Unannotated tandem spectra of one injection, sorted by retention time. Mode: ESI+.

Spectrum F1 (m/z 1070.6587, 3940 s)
311.2374 (1082), 336.3857 (884)
432.1011 (931), 460.3006 (1111)
462.3132 (1716), 466.3226 (927)
468.3130 (4592), 482.3537 (10000)
483.3055 (9580), 484.4254 (3105)
507.4505 (2240), 509.4514 (1154)
510.3452 (5288), 511.3432 (1448)
512.2277 (1366), 605.6613 (2327)
702.5166 (1108), 786.7559 (944)
803.7761 (1471), 804.7550 (970)
935.5945 (1022), 951.0009 (1027)
1009.8665 (1221), 1011.0138 (1976)
1034.6904 (1298), 1052.1443 (2578)
1052.9226 (5796), 1053.8850 (2402)

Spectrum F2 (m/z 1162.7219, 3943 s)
232.1668 (2433), 339.3364 (1914)
496.6560 (2822), 508.5681 (3552)
522.4982 (1920), 551.3953 (2988)
559.4012 (2073), 560.4134 (10000)
561.3098 (2588), 577.3310 (3230)
579.5543 (3113), 589.6247 (1919)
604.3614 (2000), 609.6170 (2090)
631.8418 (1837), 657.8174 (2399)
659.0447 (2015), 668.7750 (3464)
676.7843 (1788), 677.9354 (6323)
717.6571 (2781), 785.6771 (3513)
899.9323 (2318), 945.5112 (2424)
1037.0052 (2566), 1085.6646 (2035)
1145.5588 (2744), 1146.4482 (4707)

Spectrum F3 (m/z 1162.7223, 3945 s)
537.4595 (1853), 550.3689 (5783)
551.5385 (3132), 552.4180 (4404)
557.3677 (2030), 558.6978 (3550)
560.5748 (10000), 562.5287 (4744)
574.4391 (2042), 575.4210 (2383)
576.5024 (3911), 593.6860 (2672)
601.5490 (4920), 629.7737 (2718)
630.6040 (2030), 658.9694 (2376)
676.7831 (2916), 748.9664 (3119)
800.9574 (3159), 818.8268 (3684)
839.2705 (2206), 861.6583 (2187)
1066.6609 (2183), 1103.3036 (3860)
1107.1177 (2786), 1116.9242 (2735)
1145.0092 (8128), 1145.7271 (2702)

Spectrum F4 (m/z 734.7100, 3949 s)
184.0947 (10000), 185.1409 (522)
593.6808 (566), 658.7448 (1467)
676.0968 (332), 676.7589 (2297)
716.0143 (875), 716.9587 (1719)
717.8228 (958)

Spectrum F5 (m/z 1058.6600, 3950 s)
325.2238 (406), 339.2796 (546)
350.3713 (1006), 351.3108 (554)
353.3186 (535), 420.3277 (400)
429.3658 (596), 443.2832 (622)
446.2768 (595), 448.2620 (10000)
455.3132 (428), 457.3440 (453)
468.2145 (574), 469.3684 (582)
472.3619 (656), 498.3766 (394)
533.3090 (860), 547.4009 (535)
561.4391 (719), 587.5152 (481)
599.4487 (496), 651.4249 (510)
665.5411 (579), 760.8040 (435)
807.6816 (754), 885.7001 (1235)
963.6733 (831), 1041.0533 (750)

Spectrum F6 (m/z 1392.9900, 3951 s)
449.3423 (2133), 462.2809 (2646)
540.0699 (3732), 573.3583 (3856)
597.9491 (2269), 637.9830 (3074)
653.1376 (2154), 789.6466 (3600)
806.6652 (3687), 815.5962 (2071)
828.5533 (3081), 829.6848 (2636)
913.2996 (3005), 921.0070 (4682)
971.1370 (7431), 979.9794 (2315)
1043.3104 (2390), 1090.2395 (3689)
1119.9943 (4127), 1201.9282 (3536)
1258.3444 (2368), 1289.7987 (1922)
1303.5872 (2425), 1313.1848 (4115)
1336.9813 (10000), 1357.7214 (2500)
1375.0767 (3897), 1376.4486 (7311)

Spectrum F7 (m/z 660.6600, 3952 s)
264.2682 (1552), 265.2725 (1938)
266.2603 (610), 292.2831 (1343)
293.2658 (1853), 294.2942 (748)
629.7590 (406), 630.7610 (1577)
641.7538 (2284), 642.7245 (10000)
643.3442 (430)

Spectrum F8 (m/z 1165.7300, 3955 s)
436.4251 (4544), 483.4215 (3578)
511.4495 (2453), 523.3735 (2306)
534.4700 (3182), 536.6541 (2167)
539.4723 (3741), 545.5250 (2142)
551.4305 (3915), 553.5787 (4311)
555.4113 (2058), 562.4778 (2772)
563.4681 (10000), 564.4575 (3826)
577.3267 (3211), 579.5737 (4513)
580.6019 (2148), 581.3130 (2774)
592.5490 (3040), 603.5222 (2548)
605.4281 (6285), 616.4844 (2103)
944.8584 (2201), 999.9377 (2637)
1071.9484 (2321), 1093.3635 (2167)
1130.2625 (2087), 1148.1064 (3405)

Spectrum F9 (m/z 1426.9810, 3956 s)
550.9019 (334), 575.6581 (1390)
576.5309 (2747), 577.4901 (2062)
578.6260 (2329), 579.7314 (398)
605.9023 (311), 822.5720 (370)
823.6316 (1097), 824.6501 (1168)
825.5087 (679), 832.7507 (466)
834.6138 (376), 848.5316 (418)
849.6906 (1481), 850.6459 (5527)
851.5975 (9717), 852.6615 (10000)
853.7181 (4175), 866.6836 (399)
877.4469 (302), 878.6440 (313)
879.7777 (563), 880.7255 (1020)
1392.3385 (437), 1409.6692 (580)
1410.7775 (1315)

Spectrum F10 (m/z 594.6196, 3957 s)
239.2951 (2843), 267.3131 (8269)
272.3383 (907), 295.3373 (10000)
295.9609 (844), 309.3747 (1638)
310.3863 (1718), 311.3516 (303)
327.3841 (492), 328.3997 (1972)
356.4337 (1169), 536.6855 (586)
548.7477 (402), 559.6832 (576)
575.7858 (402), 576.7397 (7799)
577.6429 (2674)

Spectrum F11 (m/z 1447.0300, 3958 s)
575.5784 (1669), 576.7114 (1011)
603.6602 (1027), 779.5356 (441)
791.5065 (573), 825.7391 (409)
843.5861 (731), 844.5627 (714)
849.7577 (573), 853.5343 (6021)
854.6267 (3359), 855.7018 (1145)
871.5454 (6797), 872.5142 (10000)
873.4558 (2085), 875.7762 (597)
882.5762 (673), 899.6145 (1345)
900.7623 (579), 981.2682 (595)
1068.6482 (551), 1163.7552 (519)
1283.2660 (647), 1299.8514 (476)
1320.6798 (671), 1383.4651 (815)
1428.4003 (1146), 1429.3540 (1298)

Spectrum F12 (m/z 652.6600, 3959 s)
368.4507 (329), 369.4215 (517)
396.4565 (354), 616.8052 (543)
617.7618 (373), 633.8460 (377)
634.7935 (10000), 635.7499 (1951)

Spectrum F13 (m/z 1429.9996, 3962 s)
513.4696 (2473), 552.3929 (1947)
560.5070 (1617), 575.7512 (3098)
576.5284 (4558), 615.5906 (3157)
620.4141 (2479), 675.5697 (1836)
726.5447 (3914), 731.9691 (1746)
826.7079 (3333), 827.8341 (1971)
853.7297 (3162), 854.7717 (6353)
855.6497 (2678), 881.5895 (1753)
884.7449 (1989), 1131.2745 (6367)
1288.7520 (2100), 1307.6731 (2350)
1332.2731 (3113), 1368.3423 (1807)
1369.9812 (2366), 1393.8239 (2301)
1398.3221 (1732), 1412.0208 (10000)
1412.8177 (2095), 1413.4734 (2437)

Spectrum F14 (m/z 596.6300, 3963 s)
173.1202 (2059), 201.0845 (6238)
239.2172 (1027), 240.2958 (1133)
267.2257 (1591), 268.2514 (2922)
269.3306 (1106), 272.2700 (931)
295.3102 (1562), 296.3715 (3005)
297.3116 (1247), 300.2859 (2341)
312.3598 (1553), 324.3446 (2738)
325.3199 (1232), 328.3764 (1555)
340.3722 (4574), 560.7249 (988)
561.7029 (1000), 577.8122 (1686)
578.6901 (10000), 579.6907 (7629)

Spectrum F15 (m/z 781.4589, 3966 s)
340.0039 (1531), 389.4643 (3943)
390.3467 (612), 391.3767 (540)
407.4519 (10000), 725.7943 (341)
762.8424 (319), 763.8431 (1197)
764.5051 (2502)

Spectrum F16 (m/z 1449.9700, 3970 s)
547.6249 (335), 573.5802 (656)
575.6130 (3730), 601.6312 (3501)
603.7202 (852), 821.5593 (685)
831.5892 (585), 847.5557 (1976)
848.9252 (457), 849.6287 (9058)
857.7363 (497), 875.5746 (10000)
877.5741 (2175), 903.6840 (1022)

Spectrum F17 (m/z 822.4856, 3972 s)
184.1851 (1727), 233.2274 (534)
292.2830 (735), 369.4534 (570)
460.5463 (992), 518.5931 (435)
521.6345 (938), 525.7111 (430)
538.7031 (508), 546.5692 (565)
548.6865 (1570), 549.5410 (932)
577.4916 (1688), 591.7706 (608)
605.7405 (1650), 617.7280 (860)
642.7495 (1515), 644.7373 (875)
660.8668 (1110), 681.9237 (1972)
698.8307 (1029), 762.8378 (1992)
763.7111 (8376), 766.7269 (1383)
779.7762 (1698), 802.8674 (589)
804.7574 (10000), 805.8468 (1133)

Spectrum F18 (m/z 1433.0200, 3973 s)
375.2509 (2607), 395.0853 (2740)
518.3555 (3137), 548.5714 (2543)
588.6771 (2964), 589.6061 (3848)
693.4464 (2977), 731.6428 (2861)
822.5911 (4023), 825.8503 (2876)
828.4703 (3165), 832.5769 (4255)
847.0822 (3224), 853.7183 (3912)
871.9990 (3394), 879.9349 (3902)
975.9287 (4497), 1004.2128 (2594)
1043.0967 (2827), 1059.6177 (2469)
1123.9266 (5742), 1135.9983 (3781)
1266.6880 (4358), 1315.5415 (3271)
1350.6031 (4505), 1388.2802 (3722)
1415.0677 (10000), 1415.7181 (2995)

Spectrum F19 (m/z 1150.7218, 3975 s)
325.3060 (6338), 353.2834 (2757)
379.4023 (2401), 429.3508 (3986)
457.3087 (3946), 468.2763 (2031)
483.3589 (7662), 521.5135 (1984)
524.3782 (4259), 533.3809 (6446)
538.3366 (4741), 548.4764 (4187)
554.2885 (2196), 561.4741 (8403)
564.5275 (2394), 587.4694 (2646)
589.5560 (2424), 590.4941 (3221)
613.4185 (2763), 637.4264 (2155)
665.2899 (5942), 691.7020 (4302)
769.7651 (4773), 821.7238 (3279)
899.7150 (7417), 977.8462 (10000)
1063.0865 (2858), 1132.7327 (7619)

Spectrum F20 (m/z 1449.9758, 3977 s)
573.6102 (659), 574.6345 (874)
575.6080 (3127), 576.6146 (3438)
577.5884 (1666), 601.6246 (2366)
602.6414 (2944), 603.6213 (2446)
604.6395 (1078), 821.6272 (485)
822.5385 (752), 823.5809 (553)
832.5675 (619), 847.5928 (997)
848.6492 (2522), 849.6431 (7183)
850.6104 (9395), 851.5833 (5669)
858.7190 (588), 859.6830 (494)
875.5721 (5151), 876.6213 (10000)
877.6418 (7539), 878.6267 (2164)
879.7067 (1558), 903.8569 (511)
904.6727 (590), 905.8099 (606)

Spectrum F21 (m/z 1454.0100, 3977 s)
575.6604 (4187), 576.6421 (2217)
577.6213 (2240), 579.5482 (1487)
601.6066 (1344), 602.6812 (1299)
603.6174 (2170), 604.7440 (1898)
823.6100 (894), 847.6639 (1587)
849.8834 (3376), 850.6943 (6650)
851.5913 (8037), 852.5725 (5342)
853.6536 (3171), 859.6412 (775)
865.5392 (4990), 876.7628 (3232)
877.6974 (4924), 878.6250 (6265)
879.6526 (10000), 880.7014 (2815)
881.7034 (847), 893.7314 (876)
904.6290 (856), 905.8065 (878)
1435.3755 (2114), 1436.5013 (1758)

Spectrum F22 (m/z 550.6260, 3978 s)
284.2954 (10000), 300.3264 (620)

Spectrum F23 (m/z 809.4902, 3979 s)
120.9657 (1176), 146.9819 (3003)
164.0085 (1339), 164.1200 (518)
184.0733 (10000), 216.0435 (581)
246.0766 (708), 264.2068 (754)
264.2693 (969), 310.0082 (678)
340.0688 (600), 355.9776 (589)
376.3305 (663), 603.4750 (638)
626.5247 (3030), 637.6125 (570)
645.0267 (608), 669.2722 (634)
702.4921 (605), 750.4884 (1094)
766.5843 (862)

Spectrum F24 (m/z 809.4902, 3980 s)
184.0416 (443), 390.3533 (481)
391.3914 (913), 418.4214 (437)
419.4324 (528), 509.3611 (386)
525.6706 (550), 543.5244 (301)
614.8157 (368), 626.6592 (1110)
628.7032 (344), 668.8923 (537)
697.7528 (360), 749.8463 (891)
750.6454 (10000), 751.7971 (731)
753.7869 (1539), 765.7488 (361)
766.7468 (3343), 773.8850 (416)
791.0446 (1406), 791.8126 (5203)
792.6294 (591), 800.8167 (338)

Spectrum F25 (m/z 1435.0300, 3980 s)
326.3149 (2382), 575.7748 (2722)
794.9298 (2284), 804.4780 (2803)
806.6467 (4094), 821.7538 (2401)
828.4326 (3806), 831.8835 (2512)
833.6718 (3125), 841.7505 (3154)
843.7798 (1793), 849.6851 (5425)
859.8171 (6392), 862.9091 (1981)
985.7167 (2328), 1023.6758 (2339)
1024.3335 (1835), 1027.9501 (3604)
1080.9708 (3564), 1152.8296 (2668)
1193.0348 (1943), 1249.6721 (1963)
1289.8922 (2413), 1375.3187 (1765)
1378.9789 (1841), 1403.6382 (3667)
1416.4158 (2480), 1417.2188 (10000)

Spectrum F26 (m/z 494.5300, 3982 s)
493.5549 (1331), 494.2487 (53)
494.2819 (57), 494.3142 (69)
494.3486 (70), 494.3816 (67)
494.4146 (73), 494.5294 (10000)
494.6808 (73), 494.7134 (75)

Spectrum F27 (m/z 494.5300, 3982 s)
439.2540 (10000), 476.5021 (5804)

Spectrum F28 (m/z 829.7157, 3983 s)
184.0334 (10000), 185.0446 (412)
573.5764 (1735), 644.7454 (378)
687.8486 (325), 688.7305 (3887)
770.7063 (474), 811.8429 (4355)

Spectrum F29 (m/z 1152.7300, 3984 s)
325.2370 (2751), 354.2721 (1493)
429.3640 (1598), 430.4471 (1339)
457.3557 (1737), 458.3463 (2345)
483.4771 (1605), 484.3572 (1495)
497.4336 (1532), 524.3938 (2944)
526.5532 (1598), 540.2975 (1620)
548.4836 (2245), 549.6737 (5034)
550.4862 (3850), 552.3901 (2734)
562.5651 (2048), 566.4255 (6709)
580.5284 (1729), 666.6483 (1644)
692.4733 (2729), 784.4880 (1420)
900.7772 (2864), 901.7476 (4421)
978.6881 (1881), 979.8235 (1898)
1117.0243 (1329), 1135.0144 (10000)

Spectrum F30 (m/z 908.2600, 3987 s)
149.0450 (7305), 167.0558 (3049)
221.0843 (6270), 222.0854 (1755)
223.0788 (1436), 225.0431 (5913)
226.0440 (1226), 239.0953 (5293)
240.0945 (1749), 281.0513 (2883)
285.0098 (4297), 286.0104 (1648)
287.0065 (1495), 299.0619 (7280)
300.0642 (2249), 301.0587 (1968)
341.0176 (3430), 342.0182 (1686)
343.0155 (1591), 355.0700 (10000)
356.0709 (3635), 357.0672 (5376)
359.0288 (9844), 360.0287 (3987)
361.0256 (4666), 415.0359 (1206)
429.0889 (1798), 431.0887 (1893)

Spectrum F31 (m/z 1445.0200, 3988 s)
372.9739 (8930), 434.4903 (2096)
618.6305 (3457), 634.1770 (1947)
702.8430 (2333), 705.9647 (2017)
722.8837 (2219), 746.9457 (4425)
766.4458 (1847), 792.5753 (2528)
836.8025 (2183), 871.6578 (8326)
879.5316 (4777), 939.4016 (1896)
1007.2646 (1853), 1032.6147 (1840)
1069.3745 (3235), 1103.1482 (2441)
1107.0342 (5007), 1185.6768 (2318)
1270.5496 (6182), 1294.9938 (3324)
1301.4336 (2065), 1338.8954 (10000)
1379.8041 (2134), 1391.5851 (2300)
1427.1791 (2598), 1433.9387 (3107)

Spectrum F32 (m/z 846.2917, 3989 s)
149.0450 (3850), 167.0556 (1423)
184.0735 (10000), 185.0772 (1371)
186.0786 (361), 221.0845 (6235)
225.0433 (5625), 239.0952 (4792)
281.0511 (1804), 295.1033 (1570)
299.0620 (3533), 313.1142 (421)
355.0717 (696), 359.0311 (372)
369.1218 (566)

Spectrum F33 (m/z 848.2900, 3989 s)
149.0451 (6050), 150.0436 (879)
151.0419 (1035), 167.0558 (2930)
184.0734 (3467), 221.0845 (10000)
222.0851 (2065), 223.0808 (1842)
225.0432 (8828), 226.0436 (1829)
227.0392 (2086), 239.0953 (7417)
240.0957 (2023), 241.0926 (2095)
281.0511 (2153), 282.0535 (554)
283.0484 (805), 295.1036 (2852)
296.1053 (1036), 297.1010 (1089)
299.0620 (4136), 300.0625 (1118)
301.0595 (2018), 313.1142 (543)
355.0708 (1198), 357.0705 (558)
369.1217 (584), 371.1211 (844)

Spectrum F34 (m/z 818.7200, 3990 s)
184.0907 (10000), 185.1103 (1810)
186.2187 (392), 631.7314 (321)
633.7076 (3696), 800.8450 (3096)

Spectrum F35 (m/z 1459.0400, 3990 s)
419.5149 (1692), 448.4049 (2131)
518.3801 (2723), 547.5724 (1827)
566.3939 (1971), 631.5303 (2334)
851.6934 (2684), 853.4008 (4363)
854.8213 (1753), 856.6683 (3329)
866.4385 (2605), 867.6210 (9384)
871.5872 (4908), 878.7671 (2271)
884.8727 (3474), 885.7369 (1764)
900.8060 (1948), 1204.1570 (1894)
1238.9388 (1708), 1357.9684 (2517)
1375.7379 (2704), 1399.4641 (1777)
1401.3951 (3453), 1415.5616 (2658)
1426.9376 (1934), 1429.6512 (1514)
1441.3944 (10000), 1442.1125 (2143)

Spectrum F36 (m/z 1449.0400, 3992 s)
573.6667 (2191), 574.6357 (1498)
575.5920 (1445), 599.7236 (1003)
600.6672 (1591), 601.7987 (2981)
602.7535 (984), 603.6941 (803)
821.5057 (1541), 822.6735 (1316)
830.0696 (1098), 845.6229 (933)
846.5518 (1459), 847.5916 (3882)
848.9783 (2517), 849.6974 (10000)
850.6315 (1052), 855.5928 (1190)
873.9199 (1624), 874.7396 (3162)
875.5945 (6562), 876.5133 (2477)
877.6431 (1832), 900.5366 (862)
901.6621 (955), 1110.1067 (1039)
1430.6940 (1145), 1431.3953 (1115)

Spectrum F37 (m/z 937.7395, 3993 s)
237.1510 (555), 355.2935 (1114)
520.6248 (1566), 521.7135 (2350)
524.6872 (477), 538.7002 (650)
547.7089 (782), 603.7043 (512)
605.7963 (572), 653.5916 (574)
654.7003 (529), 655.5913 (1817)
683.5414 (500), 685.5731 (528)
711.7170 (568), 793.8545 (492)
797.8555 (4196), 829.7804 (616)
835.9525 (1136), 850.1399 (477)
861.8252 (10000), 866.9272 (515)
877.8013 (663), 879.7949 (599)
902.1350 (561), 903.1068 (1478)
919.9146 (7619), 920.8575 (2650)

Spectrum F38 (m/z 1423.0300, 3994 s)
547.5925 (728), 573.6191 (2008)
574.6460 (1646), 575.6117 (5283)
576.7225 (645), 601.7679 (1031)
603.7133 (347), 808.6000 (361)
820.6522 (687), 821.6161 (1085)
822.5399 (2063), 832.2395 (348)
847.6216 (4541), 848.6460 (4714)
849.6691 (10000), 850.6527 (4290)
875.6263 (1957), 876.6210 (1902)
877.6185 (740), 1067.1996 (304)
1168.2329 (657), 1244.0695 (323)
1379.7256 (363), 1405.4734 (1086)

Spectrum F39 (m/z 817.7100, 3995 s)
184.0760 (10000), 185.0477 (845)
632.7023 (2778), 676.7189 (370)
799.8002 (2090)

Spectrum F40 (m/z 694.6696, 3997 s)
95.0846 (1938), 103.8655 (1402)
105.0047 (1601), 109.1020 (1622)
133.9906 (1588), 184.0736 (4217)
282.2784 (1926), 292.2995 (2980)
310.3103 (2976), 318.2974 (2040)
325.7310 (1845), 328.3217 (2656)
352.3911 (1949), 412.3487 (1405)
430.3691 (4139), 436.6619 (1420)
469.7538 (1684), 526.5743 (2107)
676.6511 (10000)

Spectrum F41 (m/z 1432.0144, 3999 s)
575.4982 (7515), 624.7870 (5791)
736.7983 (4258), 768.3060 (3159)
807.7480 (2461), 826.8069 (3633)
828.8298 (3110), 853.6852 (2979)
857.6666 (7261), 861.8953 (3245)
869.5706 (2969), 879.8029 (2571)
884.7072 (4233), 885.4607 (5815)
1014.7261 (3250), 1049.9855 (5366)
1079.0033 (3120), 1120.1031 (4739)
1160.2991 (6001), 1165.8875 (3210)
1209.9490 (4224), 1219.7866 (3416)
1314.5062 (3857), 1374.1018 (5732)
1375.6644 (5679), 1388.4153 (3059)
1394.5956 (5625), 1414.1022 (10000)

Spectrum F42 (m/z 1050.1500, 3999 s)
524.5773 (4961), 525.5809 (10000)
526.5843 (4868)

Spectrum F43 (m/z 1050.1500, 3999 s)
524.7345 (5220), 525.6635 (10000)
526.6227 (4746)

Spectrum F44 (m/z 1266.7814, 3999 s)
429.3078 (1549), 521.3052 (980)
605.7771 (1185), 606.6495 (2605)
638.6151 (1139), 652.4811 (1129)
662.5030 (3679), 663.8036 (1028)
664.5134 (1161), 666.5461 (1864)
679.5648 (2356), 680.4567 (1813)
682.5669 (1598), 689.6163 (1266)
692.7584 (1021), 796.8778 (1194)
973.3446 (1005), 1014.5913 (1083)
1047.2930 (1689), 1093.2965 (1183)
1106.0970 (1207), 1132.0188 (1313)
1179.3099 (1157), 1207.4652 (1343)
1209.1791 (1140), 1248.3867 (1901)
1249.2969 (6250), 1266.7657 (10000)

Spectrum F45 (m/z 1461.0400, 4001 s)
572.5078 (2098), 575.6467 (5986)
576.7271 (4949), 601.7092 (1577)
628.6807 (1665), 732.6123 (1958)
742.7322 (1604), 850.8372 (3154)
857.6942 (2507), 859.4637 (2920)
867.6957 (1736), 868.7437 (3296)
872.5515 (2296), 874.6625 (2302)
879.7871 (2015), 885.5690 (10000)
886.6884 (2351), 887.5869 (2898)
912.3320 (2566), 914.5919 (1625)
1093.0475 (1741), 1204.5790 (1860)
1329.1849 (1805), 1358.9301 (1653)
1387.7291 (1857), 1442.5173 (2922)
1443.3561 (5879), 1448.1840 (2986)

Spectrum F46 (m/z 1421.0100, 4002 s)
302.2001 (3140), 344.8498 (4466)
531.3806 (3012), 547.9427 (3525)
551.8470 (2463), 560.0289 (2131)
581.5922 (1926), 609.8364 (1951)
633.7096 (3159), 674.1458 (2039)
816.8165 (4311), 835.8232 (4301)
847.7548 (10000), 854.4495 (2279)
875.9755 (4041), 912.7490 (5369)
1066.4979 (2415), 1069.3257 (2860)
1072.0820 (3753), 1089.3252 (5356)
1145.3721 (8009), 1182.9164 (3122)
1187.6514 (3046), 1239.0857 (2250)
1329.1548 (3229), 1347.0955 (2225)
1402.4916 (4204), 1403.3479 (3790)

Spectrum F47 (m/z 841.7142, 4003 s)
184.0237 (10000), 656.7770 (364)
782.7750 (416), 823.8629 (4714)

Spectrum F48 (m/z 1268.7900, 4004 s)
524.6443 (3226), 574.6180 (2130)
582.5112 (2008), 587.6928 (2178)
603.6042 (3707), 607.5438 (1950)
609.8444 (2141), 613.7487 (5017)
626.7463 (1826), 630.5099 (4498)
638.5933 (2328), 640.1821 (3059)
654.4718 (3814), 657.4146 (3385)
664.5600 (3232), 665.4410 (2648)
666.5793 (10000), 678.6348 (2344)
682.5961 (2531), 684.4955 (1833)
707.8298 (2129), 708.5071 (5677)
928.6942 (2005), 930.8738 (8569)
1107.9642 (6004), 1190.9424 (2240)
1209.0150 (1809), 1251.2032 (8274)

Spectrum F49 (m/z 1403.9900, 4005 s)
294.1522 (4269), 435.9000 (2767)
547.5353 (3247), 577.6810 (4303)
692.6304 (2711), 703.6805 (4026)
798.6136 (6948), 799.7292 (4496)
801.7803 (3041), 811.4254 (2954)
813.4751 (3421), 817.7147 (10000)
824.6115 (2991), 845.9995 (3062)
926.9854 (3128), 961.9969 (3149)
987.1234 (2772), 1019.0698 (5351)
1038.9001 (2759), 1039.9498 (3184)
1183.9965 (5998), 1219.5861 (8992)
1233.3888 (4963), 1267.9836 (4319)
1326.6677 (3041), 1346.0563 (5232)
1367.4744 (6864), 1386.3615 (9546)

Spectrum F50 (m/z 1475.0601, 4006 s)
376.3507 (626), 575.6941 (4185)
602.7077 (675), 603.6674 (4846)
604.6348 (1194), 605.6991 (748)
628.7428 (1660), 765.9091 (672)
827.6093 (831), 847.6987 (2152)
849.8025 (948), 853.5916 (5845)
854.5557 (6128), 862.7849 (657)
871.4829 (4751), 872.6189 (8730)
873.6638 (2068), 874.5040 (1137)
875.5958 (3923), 876.6752 (2428)
881.6514 (7339), 882.6122 (7051)
899.6909 (10000), 900.6324 (8374)
901.5277 (3059), 926.7152 (720)
1321.5106 (684), 1457.2734 (1788)

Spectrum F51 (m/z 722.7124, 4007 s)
184.0984 (315), 646.8301 (601)
664.7002 (1451), 686.8815 (468)
687.8712 (339), 704.7960 (10000)
705.6396 (2659)

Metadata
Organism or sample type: Homo sapiens
Acquired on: LTQ Orbitrap Velos
Study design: Lipidomics of primary human airway epithelial cells infected with recombinant icMERS-CoV or mock-treated, sampled over a 0 to 48 h time course. The design compares infected with time-matched mock cells to define the host lipid response.
This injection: material: primary human airway epithelial cells; treatment: mock infection; extract: MPLEx chloroform/methanol, lipid phase; method: lipidomics, positive mode, LC-MS/MS, LTQ Orbitrap Velos; time: 36 h
Study: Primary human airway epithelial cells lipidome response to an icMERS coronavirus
